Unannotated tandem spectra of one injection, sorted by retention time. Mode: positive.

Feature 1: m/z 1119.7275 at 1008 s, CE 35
795.1971:100 509.1572:98 796.2621:69 957.0834:42 1028.2400:29 671.3942:25 657.4822:19 939.2831:19 369.2256:18 633.1823:18 1101.8848:17 838.4791:15 335.0797:14 609.3741:10 958.4792:7 777.5434:7

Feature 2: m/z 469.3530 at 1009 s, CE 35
451.0403:100 338.2466:69 356.2002:49 320.2718:44 433.5075:26 452.1957:25 447.3645:19 364.2542:18 253.2083:17 419.8202:16 424.0389:16 310.1666:15 407.3250:15 389.9012:14 432.8184:13 227.2733:13 415.2024:13 269.3100:12 459.2817:11 283.0176:11 379.1741:11 339.2648:11

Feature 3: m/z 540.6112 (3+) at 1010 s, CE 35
736.4542:100 467.5722:76 444.4411:70 427.1525:66 522.1924:65 685.0253:41 679.9149:32 670.6594:32 228.0489:31 482.1378:30 412.1100:28 400.0358:27 297.3711:25 480.1295:25 442.0227:21 335.4958:19 230.8914:18 496.7387:17 507.0272:17 212.2003:16 327.2798:14 808.5468:14

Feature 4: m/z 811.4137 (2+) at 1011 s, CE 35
736.6965:100 680.1662:57 737.4661:27 788.5516:20 1165.5321:15 680.9675:14 722.7515:13 1164.4873:13 666.4352:11 728.2042:8 794.0789:7 1066.5386:7 1222.6293:7 793.2421:6 723.4317:6 1221.7544:6 801.7702:5 1166.6486:5 1065.4130:5 665.7021:4 994.5690:4

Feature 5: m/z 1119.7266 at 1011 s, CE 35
795.2098:100 509.3048:81 671.2759:58 796.2198:27 633.3934:19 956.9878:17 672.5134:14 597.1716:10 652.7747:6 471.4212:5 616.2812:5 650.7996:4 958.3683:4 777.1659:4

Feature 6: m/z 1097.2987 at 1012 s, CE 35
1039.7804:100 1068.5122:79 943.9238:54 807.4058:50 567.4202:44 1038.7351:43 1007.8541:40 898.6515:26 742.8945:22 913.3253:20 377.1469:7

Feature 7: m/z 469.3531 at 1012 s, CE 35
451.0221:100 459.8567:68 419.9208:46 409.1819:38 433.7414:31 353.2355:27 338.1000:23 307.3315:23 189.0907:20 370.9906:19 410.1670:16 336.1979:16 413.9703:15 215.1342:14 324.0485:14 276.9750:14 263.7617:12 292.2411:11 428.0454:10 283.2606:9 452.3115:9 306.0784:8

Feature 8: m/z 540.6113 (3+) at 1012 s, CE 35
736.3782:100 378.7814:64 598.8633:37 375.3759:36 522.2222:31 525.7867:27 443.0229:26 327.1499:24 523.0698:23 509.5690:23 688.6329:23 268.4685:22 506.0685:20 478.8719:18 663.4482:17 269.2591:16 461.6870:15 435.1368:14 323.0352:13 505.3070:13 360.8920:11 1221.8762:10

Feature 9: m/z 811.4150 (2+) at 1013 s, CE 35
736.6224:100 680.0908:41 737.4683:21 788.0816:21 681.0367:11 1164.4797:11 1165.5266:11 722.7164:8 793.1710:8 666.0639:8 1065.5840:8 1222.5663:6 788.8344:5 1066.5723:5 666.9494:5 793.9268:5 727.7575:4 802.0209:4 1221.6299:4 1166.5498:3

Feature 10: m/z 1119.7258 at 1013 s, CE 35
795.1014:100 509.3013:32 633.0580:16 957.0991:13 671.2588:13 510.4147:9 421.8692:8 796.3337:7 972.2068:5 671.8918:3

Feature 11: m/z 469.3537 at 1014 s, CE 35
451.2096:100 453.2309:63 422.9055:48 424.2637:44 307.0125:43 459.0789:38 274.0091:36 425.1395:31 270.3314:29 338.2854:27 342.0085:27 395.2466:24 438.9512:21 335.0293:21 437.4670:18 460.3411:18 446.3269:18 367.1699:17 304.2848:16 377.2430:15 237.8996:11 357.0845:11

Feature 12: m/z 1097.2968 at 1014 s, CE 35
1039.6389:100 1038.9156:31 934.3865:27 1079.7772:26 931.2778:17 1076.3929:10 831.3414:7 913.9236:7 1037.7509:5 835.2791:4

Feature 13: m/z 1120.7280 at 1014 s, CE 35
989.8567:100 796.1931:65 889.8716:53 1100.0475:41 1010.7307:37 867.6753:28 1077.4043:28 510.3117:23 666.3586:22 1007.7974:21 1056.2350:19 936.5435:15 670.9747:15 970.0930:14 1084.5623:13 1093.7255:13 782.8418:13 879.7139:11 509.3177:11 958.2158:9 1002.7621:8 348.2950:8

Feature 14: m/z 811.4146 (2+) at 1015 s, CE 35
736.6204:100 680.1218:49 737.4650:19 1164.5366:15 1165.5608:11 788.7033:10 666.5023:9 680.9186:9 787.9314:8 723.0037:8 793.1732:7 665.8513:6 1066.5166:6 1065.4812:5 1222.5443:5 994.4556:5 801.6939:5 1221.5938:4 722.3578:4 1166.5614:4 727.8943:4 308.1964:4

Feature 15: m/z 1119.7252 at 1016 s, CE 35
795.4142:100 509.1469:74 796.3920:59 1092.6697:45 671.3901:40 437.1052:34 776.1266:27 633.1779:25 609.3584:20 890.2411:17

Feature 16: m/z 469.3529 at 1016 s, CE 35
444.1562:100 379.4524:98 451.1188:95 453.2594:78 338.2465:77 336.0370:69 446.1244:61 402.9446:52 363.1779:47 317.7816:43 442.4202:43 435.3379:42 345.3185:38 392.0251:34 459.9514:31 357.0751:31 396.7636:29 299.2236:27 279.0800:21 241.9609:19 232.9609:18 194.9248:16

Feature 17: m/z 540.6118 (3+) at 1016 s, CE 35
736.5797:100 512.3825:52 523.2190:51 412.3136:34 716.6924:31 514.8929:28 451.7986:25 426.4341:23 450.2646:21 505.2564:20 410.6689:19 788.6905:18 277.3525:16 317.9679:16 495.8311:15 443.0214:15 518.2074:15 484.3291:15 521.9181:14 1140.6671:14 665.4383:13 394.0125:13

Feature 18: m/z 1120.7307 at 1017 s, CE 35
989.9418:100 1093.6296:70 890.1008:67 1100.4458:54 1007.8971:36 654.1508:34 868.0883:22 948.7322:17 727.0787:16 1062.6599:16 766.0905:15 836.5869:14 964.7649:14 877.9269:13 1102.1987:12 1056.2417:12 879.7894:11 509.0817:10 1010.4319:10 790.4709:8 1073.5824:8 651.7116:7

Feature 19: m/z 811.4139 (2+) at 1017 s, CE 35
737.0688:100 680.1251:69 736.3256:62 788.1469:23 1164.5056:18 1165.5298:16 722.6940:15 666.0976:15 680.8934:11 793.1959:9 1065.4015:8 801.7682:8 1222.5494:7 1066.4489:7 1221.5320:6 727.7195:6 723.4754:5 793.8606:5 788.9046:5 1166.6028:4 666.9152:3 994.4465:3

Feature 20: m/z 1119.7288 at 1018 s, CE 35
796.2301:100 671.0300:73

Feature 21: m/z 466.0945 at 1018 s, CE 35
368.9851:100 368.3452:19 449.1086:17 207.1151:15 448.0031:14 434.1067:11 303.8199:8 457.8655:7 319.2478:6 453.4190:5 420.7184:4 422.1642:4 196.9096:3

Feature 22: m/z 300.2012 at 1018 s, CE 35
283.1545:100

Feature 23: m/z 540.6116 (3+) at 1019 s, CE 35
483.0328:100 509.6526:95 497.4078:78 524.9044:77 268.2679:76 195.1363:75 512.3701:59 461.0503:58 410.9859:58 508.6127:57 504.9111:55 349.1611:55 298.2415:52 412.2336:51 471.4714:51 436.4861:43 895.9611:43 466.9642:40 523.1636:35 420.3541:34 396.1480:32 736.4632:32

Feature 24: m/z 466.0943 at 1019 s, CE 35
368.9472:100 448.6893:30 433.9796:21 207.2211:16 368.2676:14 454.3481:7 304.1204:7 420.9398:5 301.7397:4 443.0191:4 244.2727:4 380.0243:3 457.2971:3

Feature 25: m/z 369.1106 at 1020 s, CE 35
207.0947:100 130.0952:4

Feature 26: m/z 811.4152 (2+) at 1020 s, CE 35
736.7578:100 680.1849:50 788.2635:24 737.5233:23 1165.5610:14 722.8214:13 680.9705:12 1164.5237:11 793.5682:10 666.4379:10 1222.5776:8 801.9456:7 789.2411:7 1065.5825:7 1066.5327:7 728.0140:6 995.5419:4 723.5881:4 665.8211:4 1166.5515:4 794.4065:3 994.5253:3

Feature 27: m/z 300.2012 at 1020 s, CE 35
283.1284:100

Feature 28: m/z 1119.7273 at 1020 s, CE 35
1021.4397:100 998.7786:43 1088.9360:36 995.7646:33 820.5105:31 1012.4409:15 795.3282:14

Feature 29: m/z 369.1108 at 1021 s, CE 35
207.1635:100 130.1296:4

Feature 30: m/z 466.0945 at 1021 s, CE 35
368.8863:100 448.8960:13 207.1326:12 434.1210:5

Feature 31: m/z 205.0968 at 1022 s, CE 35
188.0818:100

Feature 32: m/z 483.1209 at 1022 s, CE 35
465.3889:100 441.9368:12 451.4411:11 474.5164:9 466.2555:9 462.4689:8 283.0821:8 352.1465:8 437.3099:7 370.0672:6 269.3257:6 471.4568:6 244.1542:5 320.0840:5 384.3390:5 438.9894:5 383.1611:5 354.1545:3 301.2181:3

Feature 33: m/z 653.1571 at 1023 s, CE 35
607.3008:100 572.7737:37 393.2405:20 625.0146:15 637.9376:12 621.0458:10 494.1115:9 636.2547:9 369.0146:8 487.0646:8 302.0831:7 409.5035:7 483.1371:6 541.6761:6 438.7910:5 626.6231:4 635.4338:4 413.4777:4 432.0650:4 332.4029:4 194.9980:4 556.4721:4

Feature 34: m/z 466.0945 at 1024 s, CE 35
368.9688:100 368.3354:15 448.4088:13 207.0683:8 449.1805:8

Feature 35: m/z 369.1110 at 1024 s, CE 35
207.1045:100 130.0642:4

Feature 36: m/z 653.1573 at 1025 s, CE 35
607.4637:100 572.3510:39 573.0855:31 634.4182:29 635.4479:14 523.5650:11 368.8771:11 590.8087:10 357.2928:8 440.2208:8 506.1602:7 555.0536:6 443.1365:6 413.0669:4 448.1967:4 491.3622:4 630.6182:4

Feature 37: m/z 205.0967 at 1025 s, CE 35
188.0543:100

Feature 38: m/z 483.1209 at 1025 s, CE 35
465.2297:100 459.0779:70 321.1907:59 334.0944:48 354.0073:40 259.8585:30 333.3351:30 371.0849:27 283.0803:26 401.8492:22 437.1958:21 269.1154:21 441.8511:17 361.3911:15 353.0963:14 276.1645:14 207.1204:14 264.0216:13 465.8374:10 454.4573:7

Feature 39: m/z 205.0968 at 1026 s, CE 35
188.0743:100

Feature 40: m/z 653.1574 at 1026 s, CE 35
572.7722:100 607.3583:90 441.2429:71 368.8760:57 413.3279:42 442.9790:40 204.9355:37 207.1352:36 490.4142:31 635.5086:22 440.3795:17 321.1475:13 506.3884:9 634.3493:8 620.2742:7 573.4101:6

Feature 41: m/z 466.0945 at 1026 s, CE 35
369.0851:100 448.8165:20 368.4080:13 206.9898:9 303.3543:5 239.1130:4

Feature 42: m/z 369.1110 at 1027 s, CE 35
207.0821:100 130.0759:4

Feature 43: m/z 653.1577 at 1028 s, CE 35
572.4553:100 607.2695:68 369.0805:40 621.3195:35 413.2747:27 573.1586:25 205.2448:24 541.4570:16 620.2626:9 268.2798:9 195.0374:8

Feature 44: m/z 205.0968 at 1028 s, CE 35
188.1417:100

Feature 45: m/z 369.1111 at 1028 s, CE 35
207.0634:100 130.1084:4

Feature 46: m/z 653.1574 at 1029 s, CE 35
607.3040:100 369.3045:82 625.5596:60 276.1602:45 572.8161:45 500.2049:41 565.0298:18 634.3276:17 407.1083:17 281.9913:14

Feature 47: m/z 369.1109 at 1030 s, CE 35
207.0801:100 130.1669:4

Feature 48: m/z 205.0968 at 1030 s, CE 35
188.0792:100

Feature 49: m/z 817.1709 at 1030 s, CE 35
686.9124:100 743.3395:58 794.4750:38 780.1157:31 606.4529:23 467.1551:14 503.6817:13 592.4751:12 694.6315:12 396.2332:11 799.1220:10 290.2846:9 303.8182:8 369.2154:8 728.0829:4

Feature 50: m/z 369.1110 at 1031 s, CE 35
207.0593:100

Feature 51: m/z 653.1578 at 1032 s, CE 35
486.9819:100 572.4622:76 625.3276:54 395.2368:54 432.4276:47 354.2469:42 408.4418:39 440.2308:30 369.1548:26 620.0775:24

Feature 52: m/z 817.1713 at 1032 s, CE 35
794.6393:100 743.4161:89 734.4333:62 799.5093:48 729.3333:27 466.9327:26 609.4138:26 437.6924:25 713.5740:22 422.6566:18 680.3602:18 380.2971:18 800.4489:16 735.0950:13 589.9504:11 785.5263:8

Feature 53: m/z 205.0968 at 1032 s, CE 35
188.0940:100

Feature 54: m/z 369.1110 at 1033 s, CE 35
207.0502:100 130.1632:4

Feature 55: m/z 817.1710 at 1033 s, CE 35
672.6690:100 734.6948:79 743.5241:79 699.1696:76 802.1375:36 800.1151:33 729.4921:25 680.4558:23 568.1863:22 687.2065:22 795.0193:18 498.3345:16 689.5219:14 554.1343:11 514.4077:9 724.7250:9 432.1949:8 789.1118:8 798.2216:6 694.4750:6 552.4502:5 361.2912:4

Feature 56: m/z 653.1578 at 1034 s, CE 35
607.4503:100 472.4860:12 634.1963:11 572.6973:11 473.2717:10 440.1509:9 301.2214:8 625.2685:8 637.0611:7 635.2969:7 593.0694:5 441.2344:5 391.3955:4 626.1748:4 573.3671:3 381.1960:3

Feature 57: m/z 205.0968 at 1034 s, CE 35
188.0448:100

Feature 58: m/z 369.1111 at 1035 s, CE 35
207.0735:100 130.1077:5

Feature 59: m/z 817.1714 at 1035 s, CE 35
776.8962:100 686.8166:98 798.1533:69 721.3889:69 697.7580:61 465.1008:42 743.0267:40 639.8693:37 338.1782:34 547.8984:26 799.8987:25 673.1182:24 574.2857:23 654.2441:21 478.6923:20 625.4969:16 463.2955:16 777.8285:16 728.9559:15 685.9595:13 607.3231:13 643.8313:13

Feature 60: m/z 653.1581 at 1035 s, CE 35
607.3042:100 491.4346:24 487.0803:15 411.2104:12 631.1428:9 390.1213:7 586.2390:7 408.1912:6 339.2928:6 381.1387:6 410.0996:6 264.2659:6 634.9965:4 623.3920:4 638.7261:4 331.7001:4 512.2181:4 608.5067:3 391.4661:3 422.4449:3

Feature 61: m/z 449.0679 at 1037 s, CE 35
287.1572:100 207.1062:23 369.2120:8 431.0210:7 417.1798:4

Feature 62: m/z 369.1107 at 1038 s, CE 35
207.0646:100

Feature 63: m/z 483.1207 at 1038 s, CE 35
465.2127:100 393.3524:21 320.9755:21 320.1065:16 403.1462:12 274.1800:10 303.1731:10 442.0906:10 306.2067:9 283.1934:7 202.1734:6 466.2287:6 288.1951:6 348.7829:4 382.9576:4 217.2466:4 335.8802:3 418.3603:3 195.1958:3 444.3837:3 242.1488:3

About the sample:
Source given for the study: Brassica oleracea var. capitata
Acquired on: LTQ-FT (Thermo Fisher Scientific)
Sample: tissue: leaf; cultivar: Kinkei201gou; organism: Brassica oleracea var. capitata
Title: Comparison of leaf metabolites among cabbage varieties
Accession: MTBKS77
